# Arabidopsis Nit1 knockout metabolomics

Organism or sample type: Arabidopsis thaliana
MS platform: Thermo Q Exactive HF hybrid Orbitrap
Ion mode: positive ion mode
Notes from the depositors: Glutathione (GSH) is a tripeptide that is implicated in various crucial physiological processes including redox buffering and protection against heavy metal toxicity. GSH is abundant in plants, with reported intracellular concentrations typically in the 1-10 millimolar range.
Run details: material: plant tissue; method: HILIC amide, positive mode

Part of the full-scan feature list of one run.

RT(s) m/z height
7 100.0758 1.0e7
8 146.9804 1.3e6
8 61.0399 1.4e6
14 100.0758 1.0e7
15 88.0758 4.4e6
20 88.0758 4.2e6
20 146.0636 6.0e6
21 100.0758 9.5e6
21 61.0399 1.3e6
22 146.0635 5.5e6
24 118.0652 2.0e6
24 61.0399 1.5e6
25 163.1330 2.6e6
26 130.1591 1.7e6
27 88.0758 4.2e6
29 88.0758 4.2e6
30 61.0399 1.6e6
30 100.0758 1.1e7
32 146.0635 6.2e6
33 130.0501 2.3e6
35 88.0758 4.3e6
37 118.0652 2.0e6
38 88.0758 4.3e6
41 61.0400 1.5e6
41 118.0652 2.0e6
43 144.9823 3.3e6
48 100.0758 1.0e7
48 130.1592 1.7e6
49 88.0758 4.2e6
49 61.0399 1.5e6
49 146.9804 1.4e6
50 146.0636 5.8e6
50 61.0399 1.4e6
52 663.4542 7.3e6
52 680.4809 4.0e6
52 610.1845 2.0e6
52 118.0652 1.9e6
53 376.3061 3.6e6
53 359.2796 2.5e6
54 347.2432 5.3e6
54 279.1594 4.6e6
54 385.1991 1.5e6
54 607.2921 1.4e6
55 100.0758 9.8e6
55 88.0758 3.9e6
55 163.1330 2.4e6
55 118.0652 1.9e6
55 267.1723 1.3e6
56 236.1131 2.7e6
56 160.0758 2.3e6
57 228.1961 1.0e7
57 244.1910 6.9e6
57 187.1265 4.7e6
57 208.1699 2.8e6
57 424.2828 1.9e6
57 209.1539 1.9e6
57 158.1541 4.6e6
57 237.0694 1.3e6
57 247.2270 1.2e6
58 144.9823 2.9e6
58 192.1385 2.1e6
58 118.0652 1.9e6
58 176.0708 1.6e6
58 130.1591 1.5e6
58 239.1280 4.5e6
58 163.0755 3.0e6
58 118.0652 1.9e6
59 88.0758 4.0e6
59 217.1072 2.9e6
59 205.0974 2.8e6
59 177.1487 2.2e6
59 183.0781 1.7e6
59 332.2798 1.7e6
59 234.1339 1.3e6
60 191.0817 8.1e6
61 131.1068 6.3e6
61 73.0649 4.6e6
61 554.5149 1.2e6
61 258.1339 1.2e6
61 130.0500 2.1e6
61 107.0703 1.7e6
61 180.1596 5.1e6
61 184.1334 2.0e6
62 88.0759 3.7e6
62 266.1520 1.4e6
62 272.0543 1.2e6
62 239.1280 3.3e6
62 256.1545 2.1e6
63 259.1080 3.3e6
63 214.1803 2.9e6
63 191.1279 2.4e6
63 208.1546 2.0e6
63 115.0755 1.2e6
63 166.1439 5.4e6
63 183.1018 1.8e6
63 89.0598 1.8e6
64 88.0758 4.0e6
64 213.1600 3.9e6
64 200.1647 2.3e6
64 166.1228 1.5e6
64 206.0670 8.7e6
64 158.0272 4.2e6
64 142.1228 2.0e6
64 172.0969 1.4e6
65 185.1286 2.4e6
65 247.1840 1.2e6
65 251.1855 6.6e6
65 240.0820 1.6e6
66 128.0529 2.5e6
66 205.0974 6.6e6
66 135.1016 3.8e6
66 169.1337 3.5e6
66 111.0918 1.8e6
66 119.0526 9.9e6
66 179.0349 4.4e6
66 355.0640 3.5e6
66 71.9905 3.2e6
66 223.0935 2.4e6
66 124.1122 1.6e6
66 118.0685 1.6e6
66 98.0602 1.2e6
66 215.9916 1.2e6
67 109.1013 3.0e6
67 607.2919 2.5e6
67 155.1067 2.5e6
67 117.1023 1.5e6
67 164.0199 3.3e6
68 191.1102 5.6e6
68 88.0758 4.3e6
68 102.1278 4.1e6
68 145.0973 3.1e6
68 180.0690 7.7e6
68 80.0496 4.5e6
68 144.0479 2.6e6
68 111.1169 1.7e6
68 258.0112 1.2e6
69 124.0758 9.5e6
69 131.0526 8.5e6
69 103.0577 3.3e6
69 260.0590 2.0e6
69 158.1177 1.6e6
69 175.1330 5.4e6
69 184.1334 3.1e6
70 138.1126 5.1e6
70 238.2015 3.9e6
70 116.0707 2.6e6
70 103.0755 2.3e6
70 89.0598 1.7e6
70 216.1960 2.7e6
71 97.0762 1.6e6
71 205.1371 2.3e6
71 198.0351 2.1e6
71 195.1238 2.0e6
71 161.0787 1.8e6
71 96.0809 1.7e6
71 130.0864 1.6e6
71 154.1228 1.4e6
72 126.0914 6.4e6
72 88.0758 5.7e6
72 102.1278 4.3e6
72 144.9823 3.3e6
72 146.9803 1.3e6
72 179.0737 6.1e6
72 416.0658 5.3e6
72 418.0812 3.0e6
72 147.0474 2.2e6
72 123.1169 1.3e6
73 221.0922 9.2e6
73 191.1214 5.6e6
73 158.0964 5.2e6
73 82.0652 2.1e6
73 259.0481 1.9e6
73 291.1197 8.8e6
73 147.0605 3.7e6
73 63.9982 2.2e6
73 85.0107 1.6e6
73 65.0059 1.5e6
73 117.0370 1.4e6
73 81.0336 1.4e6
73 146.5500 1.2e6
73 75.0264 1.2e6
74 270.1914 2.4e6
74 245.1320 1.9e6
74 145.1193 1.5e6
74 61.0109 1.1e7
74 149.0743 4.4e6
75 210.0618 1.3e6
75 175.0867 8.2e6
75 130.0653 2.3e6
76 152.1282 5.7e6
76 135.1016 4.7e6
76 160.0758 2.7e6
76 157.0836 2.5e6
76 117.0911 2.0e6
76 118.0652 2.0e6
76 102.0551 2.0e6
76 98.0602 5.1e6
76 792.5625 2.5e6
76 226.1803 9.3e6
77 764.5310 6.4e6
77 149.0632 8.5e6
77 88.0758 4.0e6
77 103.0867 2.4e6
77 785.4604 1.4e6
77 173.0810 1.2e6
78 74.0601 1.2e6
78 118.0652 2.1e6
78 172.0969 1.3e6
78 104.0707 1.2e6
79 230.1753 2.2e6
79 212.1648 1.6e6
79 142.0864 1.6e6
80 200.1283 8.4e6
80 400.1242 4.7e6
80 174.1490 1.8e6
80 353.1347 5.7e6
80 135.0475 4.2e6
80 198.1490 1.7e6
80 216.1596 1.5e6
81 268.0133 1.0e7
81 158.0925 5.9e6
81 96.0445 5.7e6
81 142.1228 5.4e6
81 102.0551 5.3e6
81 160.1333 3.0e6
81 193.1259 3.0e6
81 98.0602 2.3e6
81 124.1122 2.2e6
81 153.0911 1.9e6
81 130.0864 1.9e6
81 209.1385 1.8e6
81 125.0962 1.6e6
81 165.1123 1.6e6
81 250.0026 1.6e6
81 129.1023 1.3e6
81 270.0090 1.2e6
81 237.0872 9.7e6
81 265.1042 8.4e6
81 162.0407 8.3e6
81 294.0290 6.6e6
81 306.0975 6.0e6
81 156.1021 5.6e6
81 180.0690 4.6e6
81 219.0766 4.3e6
81 160.0758 4.3e6
81 130.0652 4.3e6
81 174.1127 3.0e6
81 321.1482 3.0e6
81 116.0707 2.6e6
81 209.0810 2.4e6
81 97.0398 2.3e6
81 132.1020 2.1e6
81 137.0599 1.9e6
81 212.0234 1.6e6
81 438.1762 1.6e6
81 152.1071 1.5e6
81 128.1071 1.5e6
81 266.0340 1.3e6
81 333.1337 1.2e6
81 86.0601 9.4e6
81 335.1604 7.5e6
81 130.0500 4.7e6
81 571.4727 4.2e6
81 760.5128 4.0e6
81 573.4884 3.7e6
81 207.0654 3.4e6
81 365.1711 3.2e6
81 762.5279 3.0e6
81 549.4884 2.8e6
81 182.0814 2.7e6
81 610.2134 2.5e6
81 579.5351 2.4e6
81 229.0709 2.3e6
81 159.1129 1.7e6
81 575.5040 1.7e6
81 264.1081 1.5e6
81 164.0707 1.3e6
81 194.0670 1.2e6
81 738.5289 1.2e6
82 344.2282 9.3e6
82 300.2020 8.9e6
82 212.1495 4.0e6
82 354.0679 2.3e6
82 374.1449 2.1e6
82 283.1751 2.1e6
82 368.4256 1.8e6
82 162.0584 1.5e6
82 603.2819 1.5e6
82 221.0922 1.1e7
82 279.1375 8.1e6
82 388.2544 7.5e6
82 84.0445 6.4e6
82 149.0744 6.2e6
82 834.5402 5.6e6
82 432.2807 5.1e6
82 476.3070 3.1e6
82 312.3626 2.2e6
82 261.1269 2.1e6
82 146.0603 1.6e6
82 242.2844 1.4e6
82 341.2438 1.4e6
82 110.0601 1.3e6
82 92.0370 1.2e6
83 144.9823 6.7e6
83 125.0710 3.1e6
83 164.0740 3.1e6
83 520.3334 1.3e6
83 111.0554 1.2e6
83 102.1278 5.9e6
83 130.1591 3.0e6
83 181.0973 2.5e6
83 143.0816 2.5e6
83 89.0710 6.3e6
83 252.0183 3.9e6
83 163.1329 2.4e6
83 122.0965 1.2e6
84 168.1231 8.4e6
84 194.0306 4.0e6
84 203.1101 2.1e6
84 89.0598 1.4e6
84 79.0213 9.0e6
84 128.0706 1.9e6
85 633.2923 2.7e6
86 118.0863 3.2e6
86 214.0849 1.6e6
87 102.0551 1.2e6
88 322.0924 1.5e6
88 144.9823 9.6e6
89 102.0373 6.2e6
89 121.9662 1.3e6
89 229.0376 1.2e6
90 191.0816 6.7e6
90 103.9556 3.9e6
90 470.2026 1.2e6
91 158.0271 4.9e6
91 121.9663 3.4e6
91 141.0005 1.9e6
91 105.9538 1.9e6
91 123.9645 1.4e6
92 535.1816 2.1e6
92 808.3029 1.8e6
93 214.2530 2.1e6
93 206.1389 1.7e6
94 116.0707 3.7e6
94 230.2481 1.2e6
94 116.0707 4.1e6
96 233.2015 4.8e6
96 151.0789 3.9e6
96 104.0707 3.0e6
96 118.0654 1.6e6
96 137.0632 1.2e6
96 121.0397 1.4e6
97 195.1229 1.2e6
98 123.0475 1.5e6
98 88.0758 4.1e6
99 96.0445 2.1e6
99 139.0503 3.6e6
99 121.0398 1.9e6
102 206.1211 4.6e6
103 118.0652 1.9e6
103 100.0758 1.0e7
103 116.0707 2.4e6
103 290.0695 1.9e6
104 146.0635 6.7e6
104 130.0500 2.2e6
104 303.1342 2.0e6
104 87.0554 1.9e6
104 387.2017 1.4e6
106 88.0758 4.1e6
108 100.0758 9.9e6
109 202.1261 2.0e6
109 91.0543 1.9e6
110 119.0526 1.4e6
110 88.0758 4.1e6
111 118.0652 4.5e6
111 147.0441 3.1e6
111 133.1012 2.7e6
111 91.0543 2.5e6
112 464.2128 5.8e6
112 144.1747 4.2e6
112 88.0759 3.7e6
112 109.0431 2.4e6
112 109.0455 1.5e6
113 122.0965 8.5e6
113 155.0703 2.7e6
113 137.0599 1.7e6
113 201.1420 4.7e6
113 137.0961 4.5e6
113 118.0652 3.0e6
114 133.1012 6.2e6
114 257.1021 6.3e6
114 155.0703 4.0e6
114 388.2334 1.5e6
114 465.2162 1.3e6
115 168.0656 2.1e6
115 225.0757 1.4e6
116 180.1020 2.5e6
116 128.0707 1.7e6
117 369.1911 4.8e6
117 392.0745 3.0e6
